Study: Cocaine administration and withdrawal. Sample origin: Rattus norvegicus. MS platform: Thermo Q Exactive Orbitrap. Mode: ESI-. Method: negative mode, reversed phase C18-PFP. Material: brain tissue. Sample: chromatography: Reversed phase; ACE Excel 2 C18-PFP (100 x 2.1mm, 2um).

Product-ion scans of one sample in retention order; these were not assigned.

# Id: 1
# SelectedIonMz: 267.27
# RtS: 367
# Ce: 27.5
205.09[3]
208.25[2]
231.19[2]
248.45[3]
249.13[48]
250.28[4]
267.18[100]

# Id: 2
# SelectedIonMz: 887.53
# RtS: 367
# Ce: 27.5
283.21[69]
284.34[12]
297.01[13]
305.30[24]
306.41[6]
419.27[67]
420.38[10]
437.26[3]
441.18[10]
581.36[100]
582.32[21]
599.31[18]
600.28[5]
603.30[23]
604.34[4]

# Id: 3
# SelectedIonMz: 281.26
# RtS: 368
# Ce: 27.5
125.13[8]
180.21[9]
189.22[11]
206.85[4]
209.15[6]
216.20[3]
219.23[3]
222.04[6]
237.27[6]
238.00[3]
248.06[6]
249.09[4]
251.31[14]
261.17[5]
262.28[89]
263.27[87]
264.30[17]
281.21[100]

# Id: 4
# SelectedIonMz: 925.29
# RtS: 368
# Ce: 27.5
487.20[10]
494.22[3]
663.15[30]
664.30[6]
837.18[100]
838.08[23]
863.75[4]
903.61[9]

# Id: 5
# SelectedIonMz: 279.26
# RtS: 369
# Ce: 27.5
234.25[8]
243.14[5]
259.46[5]
260.50[4]
261.18[100]
262.34[15]
279.46[4]

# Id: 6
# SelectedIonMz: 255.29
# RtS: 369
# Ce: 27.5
111.02[2]
148.06[1]
149.05[2]
179.06[1]
197.11[1]
211.00[2]
222.07[2]
223.04[1]
225.28[1]
236.21[1]
237.25[21]
238.22[1]
255.27[100]

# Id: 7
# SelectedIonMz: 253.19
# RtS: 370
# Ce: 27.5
97.15[4]
139.63[2]
179.04[3]
208.20[2]
209.16[10]
221.06[2]
222.70[3]
225.54[1]
234.52[5]
235.26[45]
236.30[6]
239.18[2]
253.13[100]

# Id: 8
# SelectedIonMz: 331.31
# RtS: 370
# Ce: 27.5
313.23[100]
314.27[23]
331.23[5]

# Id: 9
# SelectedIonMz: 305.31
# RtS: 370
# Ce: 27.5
207.23[6]
261.22[100]
262.33[8]
285.19[6]
286.60[3]
287.24[32]
288.17[7]
303.33[7]

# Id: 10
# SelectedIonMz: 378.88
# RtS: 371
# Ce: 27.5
261.26[100]
287.19[26]
305.14[99]
345.48[7]

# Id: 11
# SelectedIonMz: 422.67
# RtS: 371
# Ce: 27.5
152.98[18]
287.39[4]
305.34[3]
329.47[4]
331.19[7]
349.22[9]
364.63[4]
365.32[3]
366.27[5]
377.58[4]
379.12[16]
389.28[15]
390.16[8]
391.32[100]
403.36[24]
405.15[61]
405.95[3]

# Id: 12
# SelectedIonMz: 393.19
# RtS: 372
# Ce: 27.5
301.23[21]
319.25[100]

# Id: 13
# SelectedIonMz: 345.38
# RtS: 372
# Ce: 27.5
313.34[100]
314.21[14]
331.30[4]

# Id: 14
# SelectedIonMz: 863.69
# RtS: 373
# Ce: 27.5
311.37[15]
455.80[12]
536.54[14]
540.28[100]
541.25[24]
690.22[16]
700.57[12]
708.25[42]
775.71[14]
822.33[33]
823.66[72]
824.49[13]
832.50[18]
833.59[14]
845.53[17]
846.52[13]
847.63[13]
854.47[21]

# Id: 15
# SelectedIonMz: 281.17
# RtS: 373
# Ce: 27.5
134.95[5]
148.99[5]
161.19[3]
184.89[3]
205.00[5]
261.51[6]
262.43[56]
263.31[88]
264.33[12]
281.17[100]

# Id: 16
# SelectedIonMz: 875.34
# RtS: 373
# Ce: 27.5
728.59[18]
741.74[100]
742.75[56]
743.63[26]
807.45[3]
847.14[5]
849.23[3]
857.75[4]

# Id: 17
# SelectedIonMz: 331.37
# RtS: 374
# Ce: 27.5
313.28[100]
314.26[15]

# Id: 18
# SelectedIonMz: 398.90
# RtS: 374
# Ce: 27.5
279.27[17]
280.31[16]
281.20[100]
293.18[24]
299.18[21]
305.51[20]
307.37[10]
327.07[17]
331.33[51]
341.36[12]
343.23[17]
351.74[19]
354.28[16]
355.47[14]
367.09[9]
370.07[32]
381.40[11]
394.17[10]

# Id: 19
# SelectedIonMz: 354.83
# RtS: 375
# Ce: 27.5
119.06[6]
225.23[9]
227.25[7]
249.17[5]
268.16[5]
277.11[9]
295.03[39]
295.95[14]
297.44[12]
309.43[6]
311.25[100]
321.94[7]
325.31[14]
328.51[6]
336.44[7]
337.27[11]
339.21[13]
349.19[11]

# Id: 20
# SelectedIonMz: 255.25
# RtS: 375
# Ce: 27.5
209.10[1]
210.99[2]
226.00[1]
237.06[15]
237.78[1]
238.43[2]
240.07[1]
255.24[100]

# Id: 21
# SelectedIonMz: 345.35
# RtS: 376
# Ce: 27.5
313.28[100]
314.27[22]
331.27[4]

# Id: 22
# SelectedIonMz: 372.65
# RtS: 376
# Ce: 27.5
227.32[10]
255.18[11]
295.09[8]
295.96[9]
310.93[100]
314.23[12]
326.70[27]
327.81[34]
328.98[27]
331.14[41]
332.95[31]
340.15[14]
341.33[53]
354.24[8]
355.29[46]
356.70[12]
357.65[8]
358.99[17]

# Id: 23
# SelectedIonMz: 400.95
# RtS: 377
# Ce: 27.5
294.95[78]
295.92[3]
400.83[100]

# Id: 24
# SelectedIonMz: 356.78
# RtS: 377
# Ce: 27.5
188.96[3]
294.96[100]
310.18[3]
311.07[12]
311.97[29]
312.65[66]

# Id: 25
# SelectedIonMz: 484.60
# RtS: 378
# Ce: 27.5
378.97[6]
400.98[7]
440.83[100]

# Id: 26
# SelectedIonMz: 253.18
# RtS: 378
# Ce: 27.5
119.73[5]
142.85[5]
160.88[13]
191.28[11]
195.99[5]
203.71[9]
206.73[7]
208.57[17]
209.22[14]
216.12[4]
221.87[10]
223.14[7]
224.79[10]
228.96[13]
234.28[5]
235.25[60]
238.14[5]
253.20[100]

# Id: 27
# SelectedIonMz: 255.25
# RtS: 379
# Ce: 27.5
111.99[2]
121.71[1]
183.96[8]
190.99[2]
192.92[3]
194.85[3]
196.88[2]
197.96[2]
208.14[3]
211.07[2]
212.03[2]
223.11[2]
226.98[7]
235.14[2]
236.18[10]
237.25[31]
238.08[3]
255.26[100]

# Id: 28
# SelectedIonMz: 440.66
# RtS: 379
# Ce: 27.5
334.87[18]
378.09[8]
378.85[11]
395.81[3]
396.89[4]
400.87[100]
401.93[6]
418.95[6]
430.85[8]

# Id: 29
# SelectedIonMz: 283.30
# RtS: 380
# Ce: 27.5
167.02[17]
167.95[17]
210.25[19]
228.88[84]
237.78[26]
238.88[100]
242.44[16]
243.08[43]
243.84[43]
245.09[15]
252.94[91]
256.72[24]
260.93[19]
264.56[57]
265.24[46]
267.05[23]
268.79[37]
283.23[95]

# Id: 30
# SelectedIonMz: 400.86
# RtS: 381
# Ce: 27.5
294.88[100]
296.03[4]
377.98[8]
382.82[11]
400.85[100]

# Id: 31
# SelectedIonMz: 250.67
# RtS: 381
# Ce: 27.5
177.70[8]
178.94[12]
181.98[5]
188.80[17]
194.03[6]
205.00[11]
205.87[20]
206.85[100]
209.14[7]
217.26[4]
218.10[6]
220.25[7]
231.10[4]
232.81[74]
233.48[5]
234.96[8]
251.01[5]

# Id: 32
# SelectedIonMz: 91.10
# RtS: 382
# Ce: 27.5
58.97[5]
71.01[6]
89.01[4]
91.05[100]

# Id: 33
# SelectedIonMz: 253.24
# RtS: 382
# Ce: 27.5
82.97[7]
89.04[4]
144.81[7]
160.69[5]
191.06[10]
193.16[4]
208.04[4]
209.14[10]
210.10[5]
222.89[6]
225.12[3]
233.91[8]
235.12[100]
236.10[10]
238.97[3]
253.30[90]

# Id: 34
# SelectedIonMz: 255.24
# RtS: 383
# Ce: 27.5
211.11[7]
236.89[100]
238.10[15]
255.17[58]

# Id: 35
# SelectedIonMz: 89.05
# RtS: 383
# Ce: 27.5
71.05[1]
89.06[100]

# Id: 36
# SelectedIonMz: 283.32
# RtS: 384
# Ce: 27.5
167.09[10]
176.18[5]
221.16[15]
223.95[14]
227.14[5]
239.05[45]
240.02[12]
240.84[8]
242.97[15]
250.33[8]
256.73[6]
261.03[13]
264.16[27]
265.05[100]
265.92[10]
266.86[5]
273.95[21]
283.48[34]

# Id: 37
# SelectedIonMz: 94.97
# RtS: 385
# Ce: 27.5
94.04[6]
94.93[100]

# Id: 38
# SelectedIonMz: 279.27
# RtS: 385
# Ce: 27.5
234.26[6]
234.96[100]
235.91[4]
256.75[5]
257.98[7]
259.82[12]
261.02[83]
262.02[8]
266.05[4]
269.81[13]
278.95[10]

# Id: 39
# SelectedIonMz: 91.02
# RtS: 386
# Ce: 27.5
58.97[6]
71.05[11]
88.89[5]
90.94[100]

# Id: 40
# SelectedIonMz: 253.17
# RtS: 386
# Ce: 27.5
208.85[8]
221.20[4]
234.79[100]
235.92[18]
243.36[4]
243.99[7]
253.09[43]

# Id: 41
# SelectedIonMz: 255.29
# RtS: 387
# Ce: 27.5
210.98[3]
236.85[100]
238.00[3]
245.92[4]
255.03[28]

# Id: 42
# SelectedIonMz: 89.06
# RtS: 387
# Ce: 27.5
88.06[9]
89.01[100]

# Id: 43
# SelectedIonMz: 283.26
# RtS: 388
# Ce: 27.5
151.18[4]
161.37[8]
205.96[9]
211.26[4]
220.04[14]
220.99[16]
238.88[25]
250.86[15]
252.08[6]
254.11[4]
256.93[10]
259.98[8]
264.16[18]
264.99[100]
266.02[63]
270.88[7]
274.14[7]
282.88[43]

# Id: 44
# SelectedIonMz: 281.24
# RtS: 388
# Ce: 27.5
95.21[16]
104.94[7]
111.07[11]
235.27[6]
236.94[62]
238.09[20]
240.76[11]
244.93[7]
252.14[6]
253.21[7]
258.07[11]
262.03[42]
263.10[100]
264.05[15]
267.57[6]
271.24[21]
272.12[25]
281.24[53]

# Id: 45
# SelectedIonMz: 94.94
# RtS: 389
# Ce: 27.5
93.86[4]
94.85[100]

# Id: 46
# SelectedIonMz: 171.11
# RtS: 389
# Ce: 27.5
78.84[1]
83.21[1]
87.07[1]
108.87[1]
110.84[2]
124.95[7]
126.33[8]
127.08[31]
127.93[3]
143.03[2]
152.16[2]
153.02[22]
154.07[5]
171.08[100]

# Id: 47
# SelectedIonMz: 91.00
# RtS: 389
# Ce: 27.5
58.92[7]
70.91[8]
88.92[3]
90.87[100]

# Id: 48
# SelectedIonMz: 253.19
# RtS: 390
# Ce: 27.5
209.11[11]
225.05[4]
234.12[27]
234.94[100]
235.99[12]
244.01[3]
253.21[45]

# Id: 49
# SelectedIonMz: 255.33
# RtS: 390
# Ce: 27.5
211.02[4]
236.86[100]
237.78[8]
246.14[8]
255.15[26]

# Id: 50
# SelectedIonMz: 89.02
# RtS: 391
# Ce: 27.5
87.97[8]
88.93[100]

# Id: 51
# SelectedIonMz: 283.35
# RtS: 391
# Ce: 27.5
173.06[21]
176.93[11]
179.29[6]
198.97[23]
205.32[9]
210.03[5]
220.86[26]
221.51[16]
237.16[21]
238.96[51]
240.20[15]
252.29[6]
263.78[32]
264.96[100]
266.14[27]
273.95[28]
274.98[28]
283.12[69]

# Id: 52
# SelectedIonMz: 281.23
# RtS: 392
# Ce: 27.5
126.87[9]
149.15[10]
159.13[6]
219.18[11]
235.94[13]
236.74[38]
241.08[13]
253.07[6]
254.97[5]
258.80[6]
259.98[9]
262.10[43]
263.20[100]
264.23[27]
265.21[25]
271.51[46]
272.18[35]
281.36[91]

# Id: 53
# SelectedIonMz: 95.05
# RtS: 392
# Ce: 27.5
94.33[14]
94.98[100]

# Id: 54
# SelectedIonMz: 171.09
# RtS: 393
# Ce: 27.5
71.05[1]
78.93[2]
97.18[1]
100.80[3]
101.88[1]
109.24[1]
111.13[2]
125.14[7]
126.11[5]
127.09[21]
127.89[2]
139.13[2]
141.01[3]
151.84[5]
153.07[19]
154.20[2]
156.16[2]
171.14[100]

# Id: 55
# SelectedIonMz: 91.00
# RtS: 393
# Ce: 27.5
58.86[3]
70.95[11]
88.89[7]
90.96[100]

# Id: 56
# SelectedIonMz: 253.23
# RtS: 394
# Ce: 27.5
124.93[4]
209.14[4]
233.90[10]
234.85[100]
235.95[8]
244.52[5]
251.51[3]
253.22[18]

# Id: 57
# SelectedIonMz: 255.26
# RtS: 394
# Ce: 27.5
193.23[6]
195.30[5]
211.17[7]
236.16[12]
236.95[100]
246.33[14]
246.96[4]
255.12[45]

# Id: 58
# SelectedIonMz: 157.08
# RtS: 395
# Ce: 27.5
94.92[1]
98.13[1]
111.04[2]
112.37[2]
112.99[6]
113.94[1]
127.10[1]
128.05[1]
128.98[1]
129.84[1]
138.85[9]
157.09[100]

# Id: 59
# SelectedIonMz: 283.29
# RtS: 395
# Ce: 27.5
187.81[6]
222.46[8]
224.46[11]
225.85[7]
239.00[12]
240.00[7]
243.07[5]
248.03[5]
251.88[3]
254.95[4]
256.10[6]
261.10[4]
264.34[19]
265.02[100]
266.03[20]
267.06[5]
273.83[41]
275.02[15]

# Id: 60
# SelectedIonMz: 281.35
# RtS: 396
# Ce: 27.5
97.00[8]
97.99[7]
211.26[6]
224.07[8]
235.11[5]
236.93[28]
251.95[20]
254.96[3]
258.99[12]
260.17[3]
261.75[13]
262.96[100]
264.13[8]
267.64[5]
272.03[79]
272.97[6]
280.99[53]

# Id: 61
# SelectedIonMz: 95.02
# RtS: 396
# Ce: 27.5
94.10[7]
94.90[100]

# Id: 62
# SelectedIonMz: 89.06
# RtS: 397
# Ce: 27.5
87.94[11]
88.91[100]

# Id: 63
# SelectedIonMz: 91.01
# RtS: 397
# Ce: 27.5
58.98[5]
70.95[5]
88.90[7]
91.02[100]

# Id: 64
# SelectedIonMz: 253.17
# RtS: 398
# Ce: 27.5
208.27[4]
209.03[8]
234.00[10]
234.89[100]
235.88[9]
244.43[3]
253.08[26]

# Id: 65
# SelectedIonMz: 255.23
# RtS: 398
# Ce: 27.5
210.97[9]
235.99[8]
236.98[100]
237.86[11]
245.31[8]
246.13[4]
246.98[10]
255.30[33]

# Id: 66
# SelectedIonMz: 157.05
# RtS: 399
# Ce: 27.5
82.86[2]
98.91[1]
100.91[3]
111.08[3]
112.98[9]
126.94[1]
137.85[2]
139.01[4]
157.07[100]

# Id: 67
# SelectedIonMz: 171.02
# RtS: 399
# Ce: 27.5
58.86[1]
72.98[1]
80.92[1]
87.05[2]
98.88[3]
108.90[6]
111.09[2]
122.76[2]
125.11[10]
125.98[5]
126.97[24]
141.11[3]
143.10[1]
151.87[3]
153.07[17]
154.02[3]
162.54[1]
170.98[100]

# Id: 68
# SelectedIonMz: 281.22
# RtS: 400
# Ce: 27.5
141.02[9]
197.05[5]
209.10[8]
220.23[4]
235.18[3]
236.72[41]
237.53[16]
257.78[7]
259.00[12]
262.13[49]
262.99[100]
266.11[4]
271.36[27]
271.97[63]
272.57[4]
281.40[46]

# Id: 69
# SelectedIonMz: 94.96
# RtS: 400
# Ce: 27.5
94.10[7]
94.86[100]

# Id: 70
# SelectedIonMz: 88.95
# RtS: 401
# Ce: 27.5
70.98[1]
88.95[100]

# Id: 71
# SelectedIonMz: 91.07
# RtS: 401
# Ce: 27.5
58.98[4]
71.00[8]
89.04[4]
90.96[100]

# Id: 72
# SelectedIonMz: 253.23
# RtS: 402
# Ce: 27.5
136.70[4]
139.01[8]
191.11[4]
208.05[5]
209.24[8]
210.21[3]
218.49[4]
225.17[5]
229.83[5]
234.04[9]
234.94[100]
235.96[10]
244.95[18]
253.04[30]

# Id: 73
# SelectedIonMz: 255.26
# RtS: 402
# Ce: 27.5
194.98[4]
209.15[7]
210.87[4]
223.36[3]
235.88[13]
236.94[99]
238.01[19]
245.92[23]
247.05[14]
255.24[100]

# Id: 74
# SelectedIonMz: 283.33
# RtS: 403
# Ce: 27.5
157.23[10]
184.85[6]
201.12[8]
218.30[7]
222.92[9]
238.14[28]
238.90[84]
251.24[8]
252.22[7]
257.10[28]
261.11[62]
264.65[100]
265.38[16]
266.10[25]
272.85[16]
274.06[19]
275.16[28]
283.27[13]
